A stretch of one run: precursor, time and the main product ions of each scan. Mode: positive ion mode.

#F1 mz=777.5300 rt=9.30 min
[184.074,7]
[207.098,6]
[333.202,5]
[377.317,3]
[378.324,5]
[433.305,100]
[434.309,30]
[435.310,4]
[451.314,3]
[498.377,3]
[505.327,5]
[506.330,4]
[615.438,10]
[616.443,5]
[617.417,42]
[618.419,17]
[631.430,16]
[632.440,6]
[743.520,5]
[760.609,5]
[761.612,3]
[777.528,36]

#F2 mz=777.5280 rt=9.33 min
[133.106,6]
[184.075,28]
[325.181,6]
[333.202,10]
[429.273,6]
[431.282,6]
[433.309,100]
[434.311,36]
[435.308,7]
[492.326,7]
[495.401,6]
[496.361,6]
[498.381,6]
[506.333,7]
[615.439,11]
[617.424,29]
[618.413,6]
[631.428,10]
[743.529,6]
[760.600,22]
[761.612,10]
[777.534,17]

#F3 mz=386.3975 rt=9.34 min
[267.267,2]
[268.273,2]
[282.314,92]
[283.317,15]
[284.330,98]
[285.333,20]
[300.325,100]
[301.329,19]
[338.378,4]
[339.372,3]
[368.388,19]
[369.386,7]

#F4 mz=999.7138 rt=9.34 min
[127.115,13]
[212.167,14]
[269.187,24]
[270.218,36]
[286.237,21]
[335.220,11]
[340.259,25]
[368.255,66]
[369.262,16]
[453.305,100]
[454.306,27]
[510.328,13]
[567.352,22]
[568.348,15]
[666.418,23]
[667.424,12]
[751.468,18]
[781.489,22]
[823.541,13]
[893.614,16]
[911.622,36]
[999.715,18]

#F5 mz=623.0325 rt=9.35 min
[287.948,7]
[289.942,6]
[290.930,6]
[331.956,10]
[349.967,4]
[351.961,10]
[373.964,4]
[393.969,21]
[411.981,4]
[413.974,15]
[415.969,13]
[455.988,15]
[457.984,8]
[475.992,19]
[477.988,39]
[478.989,6]
[540.006,89]
[541.013,13]
[558.018,33]
[559.021,4]
[620.708,38]
[623.031,100]

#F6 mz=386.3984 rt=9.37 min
[282.315,90]
[283.315,13]
[284.332,95]
[285.336,15]
[286.334,4]
[300.325,100]
[301.329,19]
[302.341,2]
[338.370,4]
[368.388,23]
[369.387,3]
[386.397,3]

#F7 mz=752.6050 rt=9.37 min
[162.115,3]
[184.074,11]
[236.150,14]
[237.153,2]
[456.367,7]
[474.378,42]
[475.381,11]
[478.346,5]
[496.363,16]
[497.367,5]
[734.594,100]
[735.597,41]
[736.603,14]
[750.588,2]

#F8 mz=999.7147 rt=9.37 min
[269.188,49]
[270.217,40]
[335.222,36]
[368.254,88]
[369.256,33]
[405.224,35]
[445.257,43]
[453.304,100]
[557.351,26]
[567.348,37]
[605.367,37]
[629.370,40]
[666.427,31]
[669.400,49]
[739.479,32]
[757.492,43]
[758.489,31]
[783.504,51]
[871.590,46]
[911.627,65]
[912.634,38]
[999.707,65]

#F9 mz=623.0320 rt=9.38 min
[274.932,7]
[287.950,6]
[289.943,8]
[291.937,6]
[331.956,11]
[333.948,5]
[351.960,8]
[353.957,10]
[373.959,6]
[393.968,28]
[395.976,5]
[413.975,18]
[415.970,18]
[455.987,21]
[475.995,22]
[477.990,37]
[478.995,5]
[540.008,89]
[541.013,10]
[558.018,37]
[620.706,43]
[623.033,100]

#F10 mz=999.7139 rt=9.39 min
[253.072,33]
[269.187,59]
[270.219,46]
[368.252,58]
[389.228,40]
[445.259,54]
[453.311,71]
[557.345,38]
[605.365,47]
[629.366,47]
[729.467,42]
[740.486,36]
[741.475,60]
[742.460,34]
[757.495,39]
[781.486,37]
[783.509,71]
[853.582,46]
[871.594,79]
[911.628,82]
[912.634,58]
[999.712,100]

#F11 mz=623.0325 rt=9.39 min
[245.934,5]
[289.945,6]
[329.956,5]
[331.953,12]
[333.950,6]
[351.959,7]
[353.957,5]
[373.964,6]
[393.969,24]
[395.964,7]
[413.974,18]
[415.971,19]
[455.988,22]
[457.978,7]
[475.993,27]
[476.989,4]
[477.988,35]
[540.007,94]
[541.010,10]
[558.015,33]
[620.704,53]
[623.032,100]

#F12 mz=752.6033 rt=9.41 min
[184.075,6]
[236.150,15]
[456.367,8]
[474.378,44]
[475.379,12]
[476.383,2]
[478.348,5]
[496.362,19]
[497.364,4]
[734.594,100]
[735.597,52]
[736.598,14]
[737.603,2]
[750.594,4]
[752.608,2]

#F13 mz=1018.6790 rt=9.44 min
[151.113,14]
[169.124,20]
[187.135,11]
[212.170,8]
[269.187,10]
[270.214,12]
[340.258,8]
[368.256,57]
[369.250,9]
[453.305,100]
[454.315,21]
[510.331,16]
[540.315,10]
[567.350,24]
[568.382,12]
[666.426,36]
[667.418,15]
[751.468,54]
[752.471,30]
[753.472,8]
[1015.644,8]
[1015.673,9]

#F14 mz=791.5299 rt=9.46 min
[184.075,94]
[236.151,33]
[277.221,11]
[402.250,12]
[482.391,13]
[493.366,9]
[494.344,12]
[500.394,57]
[511.286,12]
[512.353,18]
[535.281,26]
[575.390,14]
[576.395,19]
[615.495,11]
[662.458,15]
[664.482,9]
[666.493,16]
[760.613,37]
[761.608,19]
[776.602,38]
[777.595,11]
[791.528,100]

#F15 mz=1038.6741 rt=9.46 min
[127.117,14]
[212.170,10]
[269.186,17]
[270.141,8]
[340.268,11]
[368.254,51]
[369.257,27]
[384.223,7]
[453.252,9]
[453.304,100]
[454.314,30]
[455.319,7]
[510.327,10]
[511.334,8]
[567.347,31]
[568.354,12]
[666.419,44]
[667.430,11]
[751.471,81]
[752.479,37]
[753.468,15]
[765.473,9]

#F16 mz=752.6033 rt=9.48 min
[144.105,3]
[184.075,7]
[236.149,11]
[456.369,5]
[457.371,2]
[474.378,43]
[475.380,11]
[478.349,5]
[496.361,17]
[497.361,4]
[734.592,100]
[735.596,50]
[736.596,13]
[750.585,3]

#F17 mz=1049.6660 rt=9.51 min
[226.184,15]
[242.148,12]
[283.204,20]
[354.286,11]
[368.253,39]
[382.266,33]
[383.270,11]
[453.305,69]
[454.305,20]
[467.320,100]
[468.321,31]
[540.312,13]
[567.350,11]
[581.362,26]
[666.416,21]
[680.433,26]
[681.439,16]
[751.468,30]
[752.464,26]
[765.491,33]
[766.491,35]
[767.492,15]

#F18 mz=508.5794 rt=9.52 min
[121.071,1]
[228.232,1]
[256.265,4]
[256.300,3]
[257.264,1]
[268.301,1]
[282.308,1]
[284.288,1]
[284.331,5]
[338.377,3]
[339.380,1]
[340.389,1]
[354.381,1]
[355.266,1]
[356.388,28]
[357.386,3]
[506.521,1]
[506.566,1]
[508.579,100]

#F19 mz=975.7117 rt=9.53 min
[269.189,20]
[374.206,24]
[395.261,22]
[405.222,20]
[417.225,18]
[559.361,22]
[589.337,100]
[590.342,28]
[655.372,27]
[687.481,19]
[691.436,22]
[716.428,22]
[719.467,26]
[731.459,19]
[743.473,26]
[814.577,19]
[827.563,18]
[845.573,66]
[846.580,42]
[873.622,27]
[973.697,18]
[975.712,100]

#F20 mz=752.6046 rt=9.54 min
[144.106,4]
[184.074,9]
[236.150,18]
[237.156,3]
[456.369,7]
[474.378,56]
[475.382,15]
[476.386,2]
[478.351,4]
[496.360,15]
[497.368,4]
[734.592,100]
[735.598,44]
[736.595,9]
[738.587,3]
[750.584,5]

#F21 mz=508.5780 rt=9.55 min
[98.079,1]
[102.088,1]
[200.200,1]
[219.151,1]
[256.265,7]
[256.307,2]
[267.265,1]
[272.299,1]
[284.298,1]
[284.330,2]
[285.341,1]
[300.320,1]
[338.374,2]
[339.384,1]
[340.391,1]
[355.385,1]
[356.389,29]
[357.389,3]
[386.275,1]
[420.692,1]
[506.578,1]
[508.578,100]

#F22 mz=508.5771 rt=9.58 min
[95.090,1]
[111.114,1]
[130.123,1]
[146.149,1]
[147.122,1]
[254.244,1]
[256.263,6]
[256.301,1]
[267.266,1]
[272.311,1]
[282.321,1]
[284.295,3]
[284.332,2]
[285.301,1]
[310.350,2]
[338.379,3]
[339.385,2]
[340.398,1]
[356.388,28]
[357.391,7]
[506.569,1]
[508.580,100]

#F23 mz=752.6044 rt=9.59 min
[144.104,7]
[184.075,15]
[201.132,6]
[236.149,18]
[237.150,3]
[456.365,6]
[474.379,49]
[475.382,17]
[476.380,2]
[478.347,6]
[479.357,2]
[496.362,16]
[497.367,11]
[722.586,2]
[734.492,3]
[734.593,100]
[735.441,3]
[735.595,64]
[736.596,14]
[738.587,2]
[750.584,7]
[752.598,3]

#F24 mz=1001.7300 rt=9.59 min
[319.228,27]
[389.239,23]
[405.221,51]
[406.234,26]
[547.313,26]
[565.331,24]
[588.357,29]
[605.365,38]
[629.366,22]
[630.370,23]
[687.484,34]
[699.451,35]
[717.456,33]
[759.494,25]
[783.506,36]
[784.498,27]
[853.584,25]
[871.596,48]
[872.587,41]
[913.636,82]
[914.639,62]
[1001.731,100]

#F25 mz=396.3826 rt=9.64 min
[132.093,4]
[133.107,5]
[173.168,5]
[174.136,4]
[234.238,4]
[244.259,10]
[254.283,8]
[272.299,7]
[282.325,4]
[296.325,4]
[310.345,100]
[311.352,12]
[328.356,11]
[336.370,4]
[340.349,5]
[340.392,5]
[352.384,6]
[354.374,10]
[354.408,4]
[355.372,7]
[394.412,4]
[394.449,5]

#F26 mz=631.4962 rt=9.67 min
[342.221,2]
[362.184,3]
[363.191,2]
[418.249,21]
[419.254,5]
[474.311,100]
[475.314,31]
[476.316,4]
[530.373,77]
[531.376,24]
[532.374,6]
[586.439,42]
[587.441,14]
[588.449,2]

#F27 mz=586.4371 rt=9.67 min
[282.160,2]
[306.122,5]
[324.208,3]
[342.220,3]
[362.188,11]
[363.186,7]
[418.248,53]
[419.252,12]
[420.250,2]
[474.313,100]
[475.314,27]
[476.320,6]
[530.373,37]
[531.379,10]
[586.436,7]

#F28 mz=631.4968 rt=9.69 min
[286.151,2]
[324.210,4]
[326.374,3]
[362.180,4]
[418.249,30]
[419.254,8]
[420.260,2]
[474.311,100]
[475.315,36]
[476.315,5]
[530.375,61]
[531.378,26]
[532.382,7]
[586.437,32]
[587.438,16]
[588.445,4]

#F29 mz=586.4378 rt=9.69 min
[133.100,3]
[137.134,3]
[155.108,3]
[185.101,3]
[226.099,3]
[268.164,3]
[306.130,3]
[317.211,3]
[339.374,3]
[347.271,3]
[362.188,18]
[363.200,4]
[418.249,36]
[419.251,13]
[474.312,100]
[475.314,28]
[476.317,3]
[530.374,12]
[531.381,7]
[583.486,6]
[584.610,3]
[586.438,7]

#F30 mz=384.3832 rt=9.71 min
[109.107,6]
[114.132,4]
[149.136,4]
[203.184,4]
[216.054,4]
[284.330,21]
[305.123,4]
[310.342,5]
[312.364,11]
[382.437,100]

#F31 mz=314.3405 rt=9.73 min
[128.146,5]
[156.175,6]
[184.205,12]
[198.212,4]
[212.234,6]
[226.258,8]
[240.265,9]
[254.278,7]
[258.276,6]
[268.306,12]
[282.314,100]
[283.322,13]
[312.365,4]
[314.340,12]

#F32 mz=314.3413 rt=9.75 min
[100.118,5]
[114.135,2]
[128.146,4]
[148.088,2]
[156.181,6]
[170.204,3]
[184.212,3]
[198.224,6]
[212.241,4]
[226.256,14]
[227.258,5]
[240.271,4]
[241.273,2]
[254.285,7]
[255.284,3]
[268.280,5]
[269.311,3]
[272.262,2]
[282.315,100]
[283.315,18]
[284.328,5]
[314.341,11]

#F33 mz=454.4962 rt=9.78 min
[227.182,3]
[282.310,6]
[300.285,3]
[300.323,100]
[301.330,27]
[302.335,4]
[328.351,4]
[329.375,3]
[338.376,7]
[340.399,6]
[356.392,8]
[400.406,4]
[408.463,3]
[452.519,88]

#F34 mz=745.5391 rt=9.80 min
[95.090,6]
[151.111,4]
[173.129,5]
[184.069,6]
[250.164,7]
[259.201,4]
[313.277,4]
[333.211,4]
[335.221,38]
[336.225,10]
[395.291,4]
[433.249,4]
[433.306,100]
[434.317,26]
[467.374,5]
[487.338,6]
[489.356,4]
[615.414,5]
[657.449,5]
[727.526,5]
[743.532,4]
[745.530,48]

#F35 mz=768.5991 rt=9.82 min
[144.105,11]
[162.115,7]
[236.150,44]
[377.319,14]
[402.245,13]
[456.367,15]
[474.378,99]
[475.383,27]
[494.347,5]
[496.363,8]
[512.357,18]
[513.364,9]
[640.479,100]
[641.481,37]
[642.482,6]
[734.595,46]
[735.597,29]
[736.602,8]
[750.592,57]
[751.591,26]
[752.600,12]
[768.597,15]

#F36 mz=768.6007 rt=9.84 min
[236.149,56]
[237.152,7]
[377.318,8]
[402.248,18]
[456.366,21]
[457.366,7]
[474.377,100]
[475.384,32]
[494.348,8]
[496.365,9]
[512.355,17]
[628.481,7]
[640.480,98]
[641.483,33]
[642.480,11]
[734.592,48]
[735.597,28]
[736.613,10]
[750.589,49]
[751.594,28]
[752.600,14]
[768.594,13]

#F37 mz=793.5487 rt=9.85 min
[144.114,4]
[184.077,11]
[227.129,5]
[236.149,9]
[339.264,4]
[500.398,18]
[511.291,12]
[512.286,9]
[512.360,6]
[537.300,33]
[538.306,6]
[617.512,5]
[661.466,5]
[666.496,12]
[667.515,5]
[760.618,9]
[761.617,6]
[776.601,13]
[777.599,7]
[778.595,4]
[790.582,4]
[793.548,100]

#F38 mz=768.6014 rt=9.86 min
[236.150,59]
[237.152,7]
[377.323,7]
[384.241,7]
[402.248,17]
[456.372,21]
[474.378,100]
[475.383,30]
[476.387,8]
[496.362,9]
[512.356,15]
[513.357,7]
[640.478,99]
[641.485,33]
[642.490,9]
[734.595,45]
[735.600,24]
[736.607,10]
[750.587,46]
[751.593,35]
[752.593,15]
[768.604,15]

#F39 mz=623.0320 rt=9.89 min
[204.972,7]
[265.945,6]
[269.931,9]
[287.948,8]
[289.945,8]
[300.327,10]
[331.953,10]
[349.959,6]
[351.956,7]
[371.968,6]
[393.970,15]
[411.982,7]
[413.977,19]
[415.969,10]
[455.992,18]
[475.990,28]
[477.990,49]
[540.003,90]
[541.006,8]
[558.014,35]
[620.703,100]
[623.032,78]

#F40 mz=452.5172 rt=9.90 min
[138.098,3]
[144.173,3]
[172.209,2]
[200.234,4]
[239.244,2]
[257.310,2]
[282.314,3]
[284.331,5]
[298.309,2]
[300.323,28]
[301.328,5]
[352.394,2]
[452.517,100]

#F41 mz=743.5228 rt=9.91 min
[247.131,23]
[251.179,14]
[317.210,14]
[335.217,41]
[336.224,9]
[377.321,22]
[378.315,9]
[431.289,60]
[432.294,26]
[433.308,100]
[434.312,23]
[490.301,12]
[503.312,9]
[505.331,13]
[599.507,16]
[600.518,10]
[617.422,10]
[655.430,81]
[656.433,34]
[657.446,26]
[725.511,18]
[743.518,19]

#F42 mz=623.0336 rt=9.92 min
[289.940,14]
[290.932,7]
[292.920,9]
[300.324,15]
[331.955,16]
[353.960,7]
[391.973,7]
[393.968,23]
[413.977,18]
[415.966,8]
[455.983,15]
[457.986,14]
[475.989,19]
[476.983,7]
[477.986,40]
[478.988,7]
[540.004,86]
[541.002,14]
[558.015,29]
[620.635,9]
[620.704,100]
[623.035,95]

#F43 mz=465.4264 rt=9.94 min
[117.057,2]
[200.240,2]
[254.281,2]
[296.286,2]
[336.358,3]
[339.372,2]
[340.392,2]
[356.395,7]
[465.426,100]

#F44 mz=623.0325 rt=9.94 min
[289.943,11]
[290.922,6]
[292.923,6]
[300.330,8]
[309.950,8]
[331.952,7]
[393.975,19]
[413.969,15]
[415.969,19]
[416.950,7]
[456.000,11]
[457.987,7]
[475.986,19]
[477.988,43]
[540.007,100]
[541.009,11]
[558.012,34]
[559.021,7]
[620.628,6]
[620.706,94]
[621.406,9]
[623.034,76]

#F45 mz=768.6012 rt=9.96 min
[236.151,46]
[249.164,23]
[251.176,16]
[375.302,81]
[376.310,28]
[377.312,19]
[402.251,15]
[456.366,18]
[474.379,100]
[475.380,22]
[496.360,13]
[512.359,14]
[640.478,92]
[641.485,29]
[734.598,46]
[735.598,28]
[736.610,20]
[737.616,13]
[750.588,53]
[751.599,26]
[752.606,24]
[768.607,15]

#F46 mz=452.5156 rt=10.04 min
[125.125,2]
[141.098,2]
[184.171,3]
[188.199,2]
[193.082,2]
[200.242,5]
[267.271,2]
[282.317,4]
[284.334,3]
[300.327,17]
[301.314,3]
[338.371,3]
[356.388,4]
[357.387,2]
[366.367,2]
[370.353,2]
[394.403,2]
[452.518,100]

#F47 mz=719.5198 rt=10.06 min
[127.116,5]
[207.099,11]
[258.083,6]
[309.201,8]
[378.316,5]
[383.330,8]
[389.243,6]
[433.306,100]
[434.310,24]
[449.306,5]
[451.316,5]
[492.323,20]
[493.346,5]
[505.318,17]
[524.307,6]
[563.382,5]
[599.431,5]
[617.415,59]
[618.415,21]
[619.411,10]
[717.488,7]
[719.517,24]

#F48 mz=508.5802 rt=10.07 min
[169.033,1]
[212.206,1]
[225.028,1]
[256.268,1]
[256.298,1]
[257.304,1]
[272.298,1]
[282.317,5]
[284.325,2]
[285.340,1]
[286.342,1]
[300.286,1]
[300.327,1]
[338.378,3]
[339.383,1]
[340.397,2]
[356.386,20]
[357.393,4]
[384.415,1]
[505.349,1]
[506.555,1]
[508.580,100]

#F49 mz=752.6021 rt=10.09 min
[144.105,19]
[145.101,7]
[162.115,8]
[164.013,6]
[184.073,32]
[200.130,7]
[236.149,35]
[456.367,14]
[457.262,7]
[474.371,78]
[475.377,17]
[476.381,10]
[486.349,6]
[496.352,14]
[496.379,13]
[497.363,7]
[500.368,7]
[722.602,8]
[734.589,100]
[735.594,74]
[736.600,26]
[750.588,43]

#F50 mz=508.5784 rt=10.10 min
[156.065,2]
[177.056,2]
[254.244,2]
[256.301,4]
[257.305,3]
[272.305,2]
[282.316,2]
[284.346,3]
[285.330,2]
[338.383,4]
[339.386,2]
[340.387,2]
[356.392,9]
[357.350,3]
[357.395,2]
[448.284,2]
[508.579,100]

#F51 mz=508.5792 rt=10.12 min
[107.092,2]
[156.182,1]
[191.191,1]
[212.238,1]
[243.142,1]
[249.195,1]
[256.268,2]
[256.297,6]
[272.293,2]
[284.333,3]
[285.334,1]
[338.358,2]
[340.396,1]
[356.388,19]
[357.388,2]
[357.422,2]
[436.253,1]
[505.331,1]
[506.314,2]
[506.566,3]
[508.581,100]

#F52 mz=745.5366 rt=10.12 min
[173.098,3]
[175.148,3]
[184.075,3]
[200.119,3]
[247.129,6]
[317.206,3]
[335.220,17]
[433.305,100]
[434.310,29]
[435.313,4]
[491.367,3]
[492.318,6]
[505.336,4]
[524.320,3]
[615.427,3]
[629.446,3]
[657.451,50]
[658.452,19]
[659.459,6]
[727.538,5]
[728.535,6]
[745.534,12]

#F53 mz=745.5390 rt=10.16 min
[247.129,5]
[317.206,4]
[335.218,14]
[336.221,3]
[378.326,3]
[433.305,100]
[434.309,31]
[435.310,6]
[492.319,13]
[493.322,5]
[505.326,8]
[506.330,3]
[524.315,2]
[616.445,2]
[629.455,2]
[657.445,33]
[658.448,14]
[659.457,3]
[727.522,5]
[728.524,4]
[745.534,8]

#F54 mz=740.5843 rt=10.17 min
[149.135,9]
[157.104,9]
[159.120,17]
[161.097,5]
[163.152,9]
[171.118,10]
[173.097,14]
[175.113,12]
[187.115,5]
[211.150,5]
[213.163,5]
[241.163,6]
[251.181,12]
[335.221,9]
[377.318,100]
[378.326,23]
[393.312,8]
[433.304,33]
[492.322,7]
[599.504,7]
[600.519,5]
[657.447,16]

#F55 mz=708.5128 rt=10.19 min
[377.321,2]
[383.143,2]
[439.202,16]
[440.209,5]
[495.266,89]
[496.269,25]
[497.270,6]
[551.328,100]
[552.330,37]
[553.336,6]
[607.390,82]
[608.396,30]
[609.398,8]
[663.453,47]
[664.455,22]
[665.459,5]

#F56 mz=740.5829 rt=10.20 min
[95.093,8]
[134.105,6]
[137.132,7]
[157.101,15]
[159.119,16]
[171.124,7]
[173.099,6]
[175.115,12]
[201.161,6]
[227.143,8]
[251.185,11]
[253.197,11]
[377.319,100]
[378.323,42]
[379.332,7]
[393.308,8]
[433.306,50]
[492.320,15]
[505.330,6]
[599.496,17]
[600.502,9]
[616.445,18]

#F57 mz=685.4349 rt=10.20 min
[685.435,100]

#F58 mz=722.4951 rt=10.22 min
[383.143,3]
[439.201,20]
[440.210,3]
[495.265,100]
[496.270,30]
[497.274,6]
[551.328,97]
[552.336,32]
[553.330,6]
[607.390,66]
[608.393,28]
[609.401,10]
[663.456,27]
[664.456,15]
[665.458,4]
[685.434,84]
[686.445,5]

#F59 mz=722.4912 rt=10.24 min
[383.134,3]
[439.203,18]
[440.202,9]
[495.263,89]
[496.268,26]
[497.274,6]
[551.326,100]
[552.332,31]
[553.333,6]
[607.310,2]
[607.388,73]
[608.388,33]
[609.405,5]
[663.450,27]
[664.453,13]
[665.466,3]
[685.436,71]
[686.434,3]

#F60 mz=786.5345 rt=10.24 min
[122.100,4]
[123.095,10]
[124.090,100]
[125.087,15]
[126.079,2]
[184.077,11]
[236.155,5]
[277.207,2]
[439.199,7]
[440.203,4]
[495.265,37]
[496.270,7]
[497.262,2]
[551.252,3]
[551.326,32]
[552.332,8]
[607.394,25]
[608.403,9]
[609.398,5]
[663.458,9]
[664.440,3]
[665.455,2]

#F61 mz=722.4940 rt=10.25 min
[383.143,4]
[439.201,18]
[440.206,4]
[495.267,94]
[496.268,30]
[497.258,4]
[551.329,100]
[552.333,36]
[553.334,6]
[607.307,3]
[607.390,68]
[608.394,30]
[609.404,8]
[663.452,29]
[664.377,2]
[664.454,13]
[665.454,4]
[685.439,76]
[686.435,6]

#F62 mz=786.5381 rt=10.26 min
[122.102,3]
[123.096,8]
[124.091,100]
[125.088,21]
[126.087,2]
[184.074,12]
[377.313,2]
[439.199,4]
[489.397,2]
[495.269,11]
[496.265,3]
[551.330,16]
[552.332,7]
[607.392,13]
[608.389,5]
[663.459,9]
[664.454,3]

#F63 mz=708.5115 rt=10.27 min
[383.143,3]
[439.203,18]
[440.204,4]
[495.266,99]
[496.271,29]
[497.272,5]
[551.329,100]
[552.332,35]
[553.334,7]
[607.393,73]
[608.396,30]
[609.397,7]
[663.457,43]
[664.460,18]
[665.462,4]

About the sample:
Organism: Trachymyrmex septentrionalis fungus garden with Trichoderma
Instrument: impact
Extract: dichloromethane-methanol 2:1
Material: fungus garden
Title: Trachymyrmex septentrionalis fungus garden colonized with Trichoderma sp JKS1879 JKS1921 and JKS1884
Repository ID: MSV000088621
